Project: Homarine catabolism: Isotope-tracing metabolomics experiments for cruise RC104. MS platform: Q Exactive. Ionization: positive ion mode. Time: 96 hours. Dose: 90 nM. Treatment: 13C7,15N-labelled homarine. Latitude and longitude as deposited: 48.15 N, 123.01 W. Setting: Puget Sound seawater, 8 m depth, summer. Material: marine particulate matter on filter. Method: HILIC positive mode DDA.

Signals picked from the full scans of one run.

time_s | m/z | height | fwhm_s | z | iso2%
1430 | 352.896 | 1.0e4 | 13 | - | -
1430 | 115.095 | 9.3e3 | 42 | - | -
1430 | 224.950 | 9.3e3 | 13 | - | -
1431 | 222.952 | 2.9e4 | 17 | - | -
1431 | 482.842 | 2.0e4 | 18 | - | -
1433 | 84.045 | 1.1e4 | 57 | - | -
1434 | 261.946 | 2.8e4 | 22 | - | -
1434 | 226.053 | 1.7e4 | 13 | - | -
1434 | 392.287 | 1.1e4 | 10 | - | -
1434 | 103.552 | 1.0e4 | 56 | - | -
1434 | 102.066 | 9.7e3 | 9 | - | -
1435 | 98.991 | 3.9e4 | 9 | - | -
1435 | 178.963 | 2.0e4 | 27 | - | -
1435 | 80.050 | 1.5e4 | 45 | - | -
1437 | 125.071 | 3.4e4 | 38 | - | -
1437 | 92.037 | 1.7e4 | 12 | - | -
1437 | 100.051 | 1.6e4 | 37 | - | -
1437 | 141.977 | 1.5e4 | 8 | - | -
1437 | 104.049 | 1.5e4 | 36 | - | -
1437 | 196.974 | 1.1e4 | 31 | - | -
1438 | 164.033 | 2.8e4 | 27 | - | -
1438 | 230.084 | 1.6e4 | 27 | - | -
1439 | 140.971 | 7.4e4 | 37 | - | -
1439 | 179.010 | 3.8e4 | 32 | - | -
1439 | 376.877 | 2.1e4 | 16 | - | -
1439 | 95.546 | 2.0e4 | 39 | - | -
1439 | 142.014 | 1.7e4 | 19 | - | -
1439 | 391.865 | 1.4e4 | 11 | - | -
1439 | 155.994 | 1.2e4 | 15 | - | -
1440 | 166.922 | 2.2e4 | 13 | - | -
1440 | 234.115 | 2.0e4 | 14 | - | -
1441 | 117.066 | 2.5e4 | 20 | - | -
1441 | 229.072 | 2.1e4 | 15 | - | -
1441 | 114.066 | 2.1e4 | 12 | - | -
1441 | 273.126 | 1.8e4 | 49 | - | -
1441 | 304.901 | 1.6e4 | 21 | - | -
1442 | 180.939 | 7.5e4 | 27 | - | -
1442 | 326.883 | 3.5e4 | 37 | - | -
1442 | 80.948 | 3.1e4 | 20 | - | -
1442 | 180.989 | 2.8e4 | 13 | - | -
1442 | 246.932 | 2.2e4 | 21 | - | -
1442 | 112.051 | 1.3e4 | 21 | - | -
1443 | 98.991 | 4.6e4 | 25 | - | -
1443 | 139.963 | 2.8e4 | 15 | - | -
1443 | 164.962 | 2.5e4 | 14 | - | -
1443 | 141.996 | 2.5e4 | 17 | - | -
1443 | 165.030 | 2.4e4 | 21 | - | -
1443 | 92.037 | 2.2e4 | 10 | - | -
1443 | 64.986 | 2.2e4 | 7 | - | -
1443 | 175.053 | 2.2e4 | 13 | - | -
1443 | 128.082 | 2.2e4 | 17 | - | -
1443 | 458.827 | 1.9e4 | 21 | - | -
1443 | 88.023 | 1.8e4 | 8 | - | -
1444 | 80.980 | 5.2e4 | 31 | - | -
1444 | 218.955 | 4.5e4 | 3 | - | -
1444 | 486.851 | 4.1e4 | 11 | - | -
1444 | 99.056 | 2.2e4 | 27 | - | -
1444 | 269.896 | 1.8e4 | 13 | - | -
1444 | 188.979 | 1.6e4 | 8 | - | -
1445 | 392.855 | 3.5e4 | 27 | - | -
1445 | 114.968 | 3.0e4 | 26 | - | -
1445 | 213.281 | 2.5e4 | 26 | - | -
1446 | 87.056 | 4.1e4 | 18 | - | -
1446 | 164.930 | 2.7e4 | 15 | - | -
1446 | 124.097 | 2.6e4 | 18 | - | -
1446 | 111.055 | 2.6e4 | 46 | - | -
1446 | 310.906 | 2.6e4 | 23 | - | -
1446 | 129.056 | 2.4e4 | 7 | - | -
1447 | 246.911 | 3.4e4 | 21 | - | -
1447 | 232.113 | 2.7e4 | 15 | - | -
1447 | 360.883 | 2.7e4 | 16 | - | -
1447 | 156.077 | 2.5e4 | 19 | - | -
1447 | 272.886 | 2.4e4 | 14 | - | -
1449 | 601.845 | 6.1e4 | 5 | - | -
1449 | 391.284 | 4.8e4 | 38 | - | -
1449 | 128.850 | 3.4e4 | 8 | - | -
1449 | 266.929 | 3.4e4 | 16 | - | -
1449 | 116.082 | 2.4e4 | 18 | - | -
1450 | 180.964 | 6.7e4 | 25 | - | -
1450 | 480.847 | 6.3e4 | 11 | - | -
1450 | 79.018 | 4.0e4 | 8 | - | -
1450 | 102.536 | 2.8e4 | 17 | - | -
1450 | 90.055 | 2.2e4 | 23 | - | -
1451 | 170.027 | 2.8e4 | 36 | - | -
1451 | 89.071 | 2.6e4 | 23 | - | -
1452 | 140.082 | 6.1e4 | 9 | - | -
1452 | 484.895 | 5.3e4 | 15 | - | -
1452 | 84.964 | 3.4e4 | 11 | - | -
1452 | 110.071 | 2.9e4 | 30 | - | -
1452 | 542.847 | 2.2e4 | 14 | - | -
1453 | 129.090 | 4.5e4 | 14 | - | -
1453 | 794.793 | 2.6e4 | 8 | - | -
1454 | 215.086 | 6.7e4 | 44 | - | -
1454 | 128.976 | 4.5e4 | 15 | - | -
1454 | 128.973 | 3.8e4 | 18 | - | -
1454 | 294.912 | 3.8e4 | 21 | - | -
1454 | 105.045 | 3.5e4 | 37 | - | -
1454 | 654.815 | 3.5e4 | 12 | - | -
1454 | 550.835 | 3.1e4 | 6 | - | -
1454 | 62.853 | 2.6e4 | 14 | - | -
1455 | 73.532 | 7.7e4 | 11 | - | -
1455 | 477.840 | 5.2e4 | 9 | - | -
1455 | 652.856 | 4.1e4 | 10 | - | -
1455 | 426.849 | 3.9e4 | 21 | - | -
1455 | 206.914 | 3.9e4 | 22 | - | -
1456 | 83.039 | 5.7e4 | 16 | - | -
1456 | 93.022 | 5.3e4 | 13 | - | -
1456 | 312.883 | 5.2e4 | 14 | - | -
1456 | 97.076 | 4.9e4 | 11 | - | -
1456 | 587.847 | 4.5e4 | 13 | - | -
1456 | 186.912 | 3.2e4 | 21 | - | -
1456 | 544.829 | 3.1e4 | 6 | - | -
1456 | 482.842 | 2.4e4 | 9 | - | -
1457 | 442.862 | 5.8e4 | 33 | - | -
1457 | 572.806 | 5.3e4 | 7 | - | -
1457 | 336.898 | 5.0e4 | 11 | - | -
1457 | 454.842 | 4.7e4 | 33 | - | -
1457 | 844.773 | 4.1e4 | 9 | - | -
1457 | 608.793 | 3.8e4 | 21 | - | -
1458 | 524.811 | 4.8e4 | 13 | - | -
1458 | 618.846 | 4.5e4 | 7 | - | -
1458 | 592.816 | 3.8e4 | 9 | - | -
1458 | 652.757 | 3.1e4 | 15 | - | -
1458 | 528.848 | 3.0e4 | 9 | - | -
1458 | 710.812 | 3.0e4 | 14 | - | -
1459 | 159.030 | 7.5e4 | 43 | - | -
1459 | 160.023 | 5.6e4 | 16 | - | -
1459 | 564.829 | 5.3e4 | 18 | - | -
1459 | 488.831 | 4.1e4 | 10 | - | -
1459 | 823.795 | 3.3e4 | 13 | - | -
1460 | 123.667 | 3.0e4 | 10 | - | -
1461 | 458.865 | 5.7e4 | 18 | - | -
1461 | 205.935 | 4.3e4 | 21 | - | -
1461 | 128.986 | 3.4e4 | 6 | - | -
1462 | 820.819 | 6.5e4 | 6 | - | -
1462 | 245.095 | 5.6e4 | 92 | - | -
1462 | 219.047 | 5.1e4 | 13 | - | -
1462 | 637.782 | 3.6e4 | 5 | - | -
1462 | 169.515 | 3.6e4 | 7 | - | -
1462 | 213.281 | 3.4e4 | 8 | - | -
1462 | 83.015 | 3.0e4 | 6 | - | -
1463 | 212.074 | 7.5e4 | 36 | - | -
1463 | 253.916 | 7.0e4 | 36 | - | -
1463 | 538.876 | 6.0e4 | 9 | - | -
1463 | 532.813 | 5.1e4 | 21 | - | -
1463 | 129.057 | 4.7e4 | 24 | - | -
1463 | 630.775 | 3.9e4 | 12 | - | -
1463 | 593.831 | 3.6e4 | 11 | - | -
1464 | 128.970 | 7.9e4 | 6 | - | -
1464 | 157.028 | 6.1e4 | 10 | - | -
1464 | 644.339 | 4.6e4 | 11 | - | -
1464 | 113.071 | 4.5e4 | 26 | - | -
1464 | 90.055 | 3.6e4 | 11 | - | -
1464 | 123.645 | 3.2e4 | 19 | - | -
1464 | 129.090 | 5.9e4 | 15 | - | -
1464 | 214.940 | 4.4e4 | 13 | - | -
1465 | 508.834 | 5.0e4 | 17 | - | -
1465 | 140.082 | 4.8e4 | 7 | - | -
1466 | 591.858 | 5.9e4 | 5 | - | -
1466 | 438.865 | 5.4e4 | 10 | - | -
1466 | 766.803 | 3.2e4 | 11 | - | -
1466 | 62.992 | 2.8e4 | 25 | - | -
1467 | 396.865 | 7.3e4 | 55 | - | -
1467 | 87.056 | 6.1e4 | 34 | - | -
1467 | 233.989 | 4.9e4 | 19 | - | -
1467 | 210.058 | 4.9e4 | 65 | - | -
1467 | 694.544 | 3.0e4 | 7 | - | -
1468 | 593.832 | 5.0e4 | 9 | - | -
1468 | 116.082 | 4.2e4 | 8 | - | -
1468 | 129.090 | 4.0e4 | 12 | - | -
1468 | 615.800 | 3.7e4 | 7 | - | -
1469 | 372.893 | 5.7e4 | 25 | - | -
1469 | 118.086 | 4.1e4 | 9 | - | -
1469 | 138.969 | 4.0e4 | 4 | - | -
1469 | 509.850 | 3.4e4 | 15 | - | -
1469 | 63.112 | 3.3e4 | 12 | - | -
1470 | 604.848 | 5.8e4 | 27 | - | -
1470 | 480.847 | 5.5e4 | 14 | - | -
1470 | 391.284 | 4.3e4 | 10 | - | -
1470 | 488.841 | 3.4e4 | 4 | - | -
1471 | 128.933 | 6.6e4 | 15 | - | -
1471 | 83.039 | 4.9e4 | 20 | - | -
1471 | 226.904 | 4.6e4 | 30 | - | -
1471 | 447.347 | 4.6e4 | 10 | - | -
1471 | 455.845 | 3.9e4 | 6 | - | -
1471 | 235.852 | 3.7e4 | 19 | - | -
1471 | 64.020 | 3.6e4 | 9 | - | -
1471 | 854.294 | 5.0e4 | 10 | - | -
1471 | 812.802 | 4.8e4 | 7 | - | -
1472 | 477.840 | 6.0e4 | 8 | - | -
1472 | 613.337 | 4.1e4 | 8 | - | -
1473 | 97.076 | 6.3e4 | 13 | - | -
1473 | 560.357 | 4.5e4 | 15 | - | -
1474 | 140.082 | 7.1e4 | 7 | - | -
1474 | 444.854 | 5.6e4 | 27 | - | -
1474 | 488.831 | 4.4e4 | 5 | - | -
1474 | 637.782 | 4.1e4 | 9 | - | -
1474 | 123.691 | 4.0e4 | 7 | - | -
1475 | 360.883 | 4.8e4 | 5 | - | -
1475 | 160.023 | 4.1e4 | 7 | - | -
